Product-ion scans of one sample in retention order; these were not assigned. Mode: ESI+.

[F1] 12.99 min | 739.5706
above 50% of base peak: 308.1494; 684.5132; 262.1436
15-50%: 630.3950; 572.3926; 251.0942; 632.4088; 244.1335; 550.4058; 306.1311; 575.4281; 631.3954; 518.2753; 269.1031; 570.3760; 288.1225; 460.2663; 235.1351; 682.4991; 280.1535; 290.1391
below 15%: 627.4289; 234.1502; 381.2328; 489.3128; 683.4976; 553.3676; 737.5051

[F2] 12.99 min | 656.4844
above 50% of base peak: 656.4873; 225.0755
15-50%: 544.3640; 549.3386; 546.3846; 467.3383; 207.0631; 432.2353; 654.4932; 190.1266; 437.2129; 179.0696; 545.3618; 440.3301; 489.3260; 307.0923
below 15%: 268.1884; 446.3472; 639.4777; 180.1143; 434.2414; 477.3270; 121.0254; 271.2423; 162.1332; 200.0247; 236.1534; 654.5900

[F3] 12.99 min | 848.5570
above 50% of base peak: 844.5846; 846.5691; 848.5615; 845.5911
15-50%: 263.1268; 128.1071; 347.1725; 124.0859; 291.1252; 787.5342; 328.1548; 309.1339; 122.0928; 672.4276; 349.1794; 129.1115; 346.1636; 551.4057; 788.5571; 785.5704
below 15%: 372.1829; 678.4885; 305.1024; 348.1668; 390.1895; 734.4590; 786.5521; 273.1129

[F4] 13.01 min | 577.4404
above 50% of base peak: 577.4429
15-50%: 295.1863
below 15%: 575.4241; 535.3956; 536.3971; 574.4545; 296.1887; 237.1488; 575.3591; 361.2232; 574.6299; 105.0683; 253.1424; 227.1178; 575.0858; 560.5134; 567.6948

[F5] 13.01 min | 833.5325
above 50% of base peak: 833.5358; 277.1080; 831.5889; 295.1173; 830.5781
15-50%: 829.5842; 233.1163; 259.0982; 346.1658; 364.1778; 249.1131; 328.1523
below 15%: 278.1091; 296.1207; 773.5034; 300.1612; 648.4603; 337.1254; 260.0981; 318.1670; 334.1646; 288.1561; 171.0773; 297.1125; 719.4792; 282.1533; 774.5237; 267.1230

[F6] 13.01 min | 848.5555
above 50% of base peak: 844.5813; 845.5886; 848.5578
15-50%: 846.5951
below 15%: 128.1055; 787.5429; 346.1672; 309.1419; 318.1678; 300.1622; 291.1230; 119.0858; 295.1160; 329.1666; 405.2231; 312.1580; 726.5490; 763.6098; 418.2740; 245.1229; 259.0922; 263.1233; 310.1407; 504.2548; 348.1687; 788.5361; 786.5387; 308.1528

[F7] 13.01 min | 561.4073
above 50% of base peak: 561.4082
15-50%: 559.3782; 449.2826
below 15%: 559.4442; 440.3348; 193.1566; 451.2988

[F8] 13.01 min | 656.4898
above 50% of base peak: 225.0756; 549.3401
15-50%: 179.0694; 467.3362; 656.4866; 207.0641; 197.0800; 437.2125; 377.1927; 468.3394; 151.0735
below 15%: 432.2308; 337.1959; 546.3762; 226.0804; 601.4406; 544.3628; 489.3168; 325.0868; 265.0659; 639.4833; 355.2134; 161.0614; 434.2476; 640.4849; 288.1435; 208.0721; 308.2907

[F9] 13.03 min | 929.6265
above 50% of base peak: 929.6278
15-50%: 653.2933; 593.2699; 565.2333; 390.1893; 869.6216; 870.6215
below 15%: 372.1778; 868.5931; 566.2444; 594.2803; 847.6367; 654.2972; 503.2437; 926.5411; 391.1911; 521.2524; 871.6298; 408.2051; 461.2987; 925.5425; 327.1729; 844.5282; 523.3297; 607.2501; 927.5961; 563.3527; 522.2634

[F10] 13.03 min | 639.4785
above 50% of base peak: 225.0751
15-50%: 179.0693; 467.3333; 197.0809; 151.0738; 207.0633; 226.0794
below 15%: 468.3366; 337.1993; 243.0860; 355.2111; 264.1239; 208.0700; 227.0843; 152.0789; 473.2087; 165.0523; 133.0678; 135.0472; 180.0756; 161.0614; 189.0588; 469.3469; 356.2154; 282.1303; 265.1269; 198.0862; 338.1967

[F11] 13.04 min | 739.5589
above 50% of base peak: 739.5590; 575.4269; 308.1470
15-50%: 576.4301; 251.0920; 632.4140; 684.5142; 306.1316; 280.1526; 290.1331; 572.3899; 682.4981; 737.5046; 696.4232; 225.0784; 234.1479; 207.1379; 553.3694
below 15%: 460.2682; 216.1008; 698.4297; 269.0989; 381.2137; 216.1369; 467.3295; 577.4346; 179.0699; 251.1377

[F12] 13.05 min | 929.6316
above 50% of base peak: 929.6379
15-50%: 593.2783; 326.1734; 869.6240; 870.6227
below 15%: 654.2986; 653.2956; 372.1792; 503.2350; 390.1877; 521.2453; 594.2805; 653.1686; 926.5577; 925.5552; 565.2502; 563.3682; 595.2777; 354.1682; 373.1759; 433.3054; 572.2401; 800.5636; 869.8152; 926.6584; 868.5894; 355.1666; 520.2443

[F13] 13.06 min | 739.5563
above 50% of base peak: 739.5582; 575.4236; 251.0905; 391.2818
15-50%: 225.0743; 308.1460; 205.0860; 684.5119; 576.4287; 262.1457; 467.3401; 698.4357; 632.4127; 570.3707; 735.5013; 550.4175; 577.4341; 207.0647; 737.4891; 736.5022; 179.0709; 269.0973; 306.1334; 233.0769; 318.1704; 476.2050; 243.0866; 355.2072

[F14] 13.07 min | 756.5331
above 50% of base peak: 756.5385
15-50%: 320.1492
below 15%: 584.3920; 696.5183; 644.4136; 321.1522; 122.0959; 256.1338; 472.2680; 274.1451; 302.1403; 697.5230; 292.1548; 585.3934; 317.1739; 246.1520; 532.2875; 118.1226; 645.4184; 303.1414; 228.1400; 586.3948; 754.5839; 322.1519; 698.5100; 753.5655; 360.1385; 473.2693

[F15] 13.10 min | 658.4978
above 50% of base peak: 658.5030; 225.0769
15-50%: 546.3782; 601.4450; 489.3201; 207.0663; 549.3392
below 15%: 179.0702; 377.1938; 434.2540; 602.4441; 226.0800; 547.3789; 490.3220; 656.4907; 189.0547; 161.0587; 437.2152; 467.3376; 355.2131; 435.2518; 197.0796; 550.3431; 243.0868; 548.3795; 208.0707; 655.5132; 416.2414

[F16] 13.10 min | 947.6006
above 50% of base peak: 947.6073; 944.6504
15-50%: 945.6539; 337.1238; 377.1191; 887.5938; 217.1046
below 15%: 395.1361; 331.1306; 309.1306; 378.1370; 888.5948; 669.1630; 360.1147; 128.1081; 146.1178; 943.6310; 359.1149; 886.6185; 655.1854; 539.3451; 627.2108; 315.1240; 598.0659; 333.1337; 396.1437; 403.1812; 662.4874

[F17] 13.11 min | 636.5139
above 50% of base peak: 225.0759; 264.1213
15-50%: 207.0647; 355.2127; 282.1340; 265.1248; 179.0708; 337.2033; 243.0851; 394.2563; 634.4224; 161.0602
below 15%: 189.0554; 283.1349; 226.0809; 467.3369; 411.1927; 151.0932; 133.0630; 121.1008; 356.2159; 197.0770; 236.1271; 151.0704; 634.4725; 190.1183; 192.1405; 227.0753

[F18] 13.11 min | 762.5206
above 50% of base peak: 758.5472; 762.5222; 759.5499
15-50%: 265.1060; 760.5522; 320.1462; 529.3528; 122.0964; 247.0944; 219.1014; 586.3979; 123.0963; 701.4996; 228.1299
below 15%: 646.4175; 220.0993; 699.5432; 130.1607; 293.1540; 534.2990; 587.3966; 221.1183; 589.3819; 173.0931; 417.2198; 247.1550; 641.4714; 585.3936

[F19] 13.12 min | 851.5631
above 50% of base peak: 851.5694; 390.1821
15-50%: 346.1917; 848.5641; 539.2321; 848.5829; 555.2542; 529.2795; 849.5682; 118.1211; 573.2726; 513.2562; 528.2782; 847.5447; 498.2554; 807.5795
below 15%: 557.2442; 217.1060; 572.2636; 497.2553; 540.2310; 122.0972; 808.5764; 530.2847; 574.2745; 348.1981; 391.1909; 514.2544

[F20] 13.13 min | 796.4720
above 50% of base peak: 796.4773
15-50%: 512.2075; 400.0802; 624.3318; 514.2040; 794.5417; 793.5745; 401.0820; 382.0684; 513.2121
below 15%: 515.2195; 402.0746; 626.3341; 450.2829; 674.5331; 274.1481; 625.3439; 353.8912; 684.3478; 562.4131; 320.1478; 736.4770; 572.2238; 485.1975; 793.5324; 375.0666; 422.2561; 792.5608

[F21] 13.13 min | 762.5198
above 50% of base peak: 758.5492
15-50%: 762.5251; 759.5528; 265.1085; 122.0954; 701.4957; 266.1089
below 15%: 219.1003; 698.5313; 589.3709; 760.5581; 201.0891; 237.1091; 321.1566; 649.3820; 474.2672; 128.1059; 641.4727; 266.1386; 174.0948; 645.4342; 587.4008; 320.1484; 123.0971; 346.1728; 201.1293; 585.3988; 590.3840

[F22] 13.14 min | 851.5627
above 50% of base peak: 851.5681; 346.1930
15-50%: 390.1815; 529.2807; 513.2508; 573.2672; 528.2736; 347.1965
below 15%: 539.2267; 555.2575; 391.1855; 807.5786; 540.2334; 497.2569; 530.2836; 523.2383; 572.2668; 514.2548; 557.2432; 574.2704; 541.2429; 498.2533; 118.1226; 849.5710; 624.4865; 558.2445; 122.0963; 217.1085

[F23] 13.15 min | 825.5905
above 50% of base peak: 825.5978; 388.2466; 345.2194
15-50%: 389.2481; 346.2230
below 15%: 389.2096; 717.4775; 477.3237; 650.4877; 823.5343; 306.1512; 303.2102; 823.6219; 304.2162; 390.2137; 503.3217; 601.4514; 478.3108; 417.2874; 575.4263; 653.4547; 390.2602; 271.0201; 211.1078; 594.3118; 757.5485; 287.1896; 821.6820

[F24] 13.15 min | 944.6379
above 50% of base peak: 944.6435; 941.6476; 377.1253
15-50%: 942.6448; 378.1245; 337.1255; 888.5907; 318.1036; 146.1180; 889.5896; 331.1151
below 15%: 661.4658; 776.4874; 433.1818; 654.1752; 641.1618; 887.5842; 477.3086; 571.2513; 319.1134; 395.1375; 609.2128; 653.1733; 669.1532; 882.6140; 349.1277; 341.1000; 291.1214

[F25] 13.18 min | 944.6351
above 50% of base peak: 944.6420; 942.6339; 941.6514
15-50%: 377.1265; 887.5820; 653.1728; 293.1747; 671.1695
below 15%: 337.1281; 395.1349; 285.1181; 433.1900; 888.5949; 611.1251; 669.1489; 607.2293; 392.1620; 349.1245; 435.1717; 670.1638; 305.1764; 359.1145; 406.2113; 669.3074; 378.1295; 319.1214; 411.1962; 591.2492

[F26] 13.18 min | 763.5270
above 50% of base peak: 763.5345; 761.5198
15-50%: 760.5933; 701.4871; 702.5002; 279.0863; 760.5009
below 15%: 759.5459; 122.0960; 236.1448; 649.3874; 651.4125; 247.0951; 758.5471; 673.4580; 421.2534; 492.3364; 321.1536; 121.1086; 465.2213; 264.1394; 539.2684; 94.9264; 244.1061; 360.3287; 701.2587; 707.4800; 205.0970

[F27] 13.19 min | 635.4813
above 50% of base peak: 635.4876
15-50%: 353.2325
below 15%: 633.4132; 225.0771; 354.2412; 337.2042; 632.4525; 207.1305; 161.0619; 264.1239; 295.1833; 468.3503; 262.2596; 207.0683; 234.1152; 243.0858; 246.1149; 632.3820; 274.1727; 324.3710; 633.5509; 188.1348; 172.1154; 262.1428; 140.1423; 262.1045; 338.2024; 133.0649

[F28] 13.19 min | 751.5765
above 50% of base peak: 320.1505; 584.4008; 644.4111
15-50%: 696.5150; 274.1418; 146.1193; 302.1380; 472.2748; 562.4112; 292.1549; 230.1528; 321.1550; 674.5416; 734.5552; 246.1492; 748.5388; 338.1588; 251.0990; 585.3893; 514.2795; 678.4852; 749.5447; 262.1106; 275.1384; 360.1686; 284.1237
below 15%: 432.2690; 645.4138

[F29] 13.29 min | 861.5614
above 50% of base peak: 861.5666
15-50%: 311.1128; 801.5446; 351.1052; 217.1062; 333.0897; 859.6060
below 15%: 858.5989; 323.1125; 293.1703; 219.1045; 802.5578; 267.2647; 803.5620; 749.4492; 616.3698; 309.0982; 689.4238; 579.5324; 687.4451; 293.0940; 321.1693; 275.1085; 121.0869; 279.0979; 532.2473; 305.1036; 538.3340

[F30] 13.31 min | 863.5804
above 50% of base peak: 863.5861; 861.5682
15-50%: 311.1113; 801.5490; 333.0959; 803.5704
below 15%: 259.0975; 265.1065; 351.1076; 689.4222; 287.0891; 312.1158; 275.0832; 802.5491; 247.0964; 128.1069; 804.5642; 293.1014; 305.0990; 591.2618; 309.0969; 860.6294; 291.0837; 269.0842; 146.1147; 389.1845; 379.1613; 201.0837

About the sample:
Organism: Cyanobacteria
Acquired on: maXis
Preparation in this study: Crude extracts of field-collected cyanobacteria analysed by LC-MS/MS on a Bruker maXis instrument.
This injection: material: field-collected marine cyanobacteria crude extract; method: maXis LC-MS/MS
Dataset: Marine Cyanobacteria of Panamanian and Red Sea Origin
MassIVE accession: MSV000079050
